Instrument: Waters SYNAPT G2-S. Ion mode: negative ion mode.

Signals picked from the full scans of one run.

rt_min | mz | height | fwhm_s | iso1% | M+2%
0.67 | 245.043 | 8.1e3 | 5 | - | -
0.69 | 171.006 | 4.9e3 | 6 | - | -
0.71 | 197.808 | 7.0e4 | 6 | 1 | 44
0.71 | 195.811 | 4.9e4 | 6 | 2 | -
0.71 | 160.842 | 2.9e4 | 5 | - | -
0.71 | 162.839 | 2.7e4 | 5 | - | -
0.71 | 164.836 | 7.2e3 | 5 | - | -
0.71 | 201.802 | 6.1e3 | 5 | - | -
0.72 | 124.008 | 3.8e5 | 6 | 2 | 3
0.72 | 271.004 | 2.7e5 | 4 | 5 | 7
0.72 | 564.996 | 4.0e4 | 4 | 12 | 17
0.72 | 166.018 | 3.8e4 | 4 | - | -
0.72 | 418.000 | 3.0e4 | 4 | 12 | 13
0.72 | 711.991 | 2.0e4 | 4 | 16 | 21
0.72 | 79.957 | 1.6e4 | 6 | - | -
0.72 | 286.059 | 1.4e4 | 5 | 9 | 5
0.72 | 298.023 | 1.1e4 | 5 | - | -
0.72 | 433.055 | 9.8e3 | 4 | - | -
0.72 | 580.970 | 9.8e3 | 4 | - | -
0.72 | 214.049 | 9.4e3 | 5 | - | -
0.72 | 858.987 | 8.2e3 | 4 | - | -
0.72 | 152.002 | 7.7e3 | 5 | - | -
0.72 | 727.966 | 7.0e3 | 4 | - | -
0.72 | 308.098 | 6.7e3 | 6 | - | -
0.72 | 195.051 | 6.0e3 | 5 | - | -
0.74 | 146.046 | 2.2e4 | 6 | 6 | -
0.74 | 199.038 | 2.2e4 | 4 | - | -
0.74 | 293.042 | 8.8e3 | 6 | - | -
0.74 | 181.966 | 8.6e3 | 7 | - | -
0.74 | 286.978 | 7.0e3 | 7 | - | -
0.74 | 282.027 | 6.7e3 | 6 | - | -
0.74 | 102.056 | 6.1e3 | 6 | - | -
0.74 | 145.062 | 6.0e3 | 8 | - | -
0.74 | 507.149 | 5.9e3 | 6 | - | -
0.77 | 135.031 | 3.3e4 | 6 | 6 | -
0.77 | 275.032 | 1.5e4 | 4 | 8 | -
0.79 | 267.073 | 6.6e4 | 5 | - | -
0.79 | 128.035 | 3.0e4 | 6 | 7 | -
0.79 | 167.021 | 2.1e4 | 5 | - | -
0.79 | 133.015 | 5.9e3 | 5 | - | -
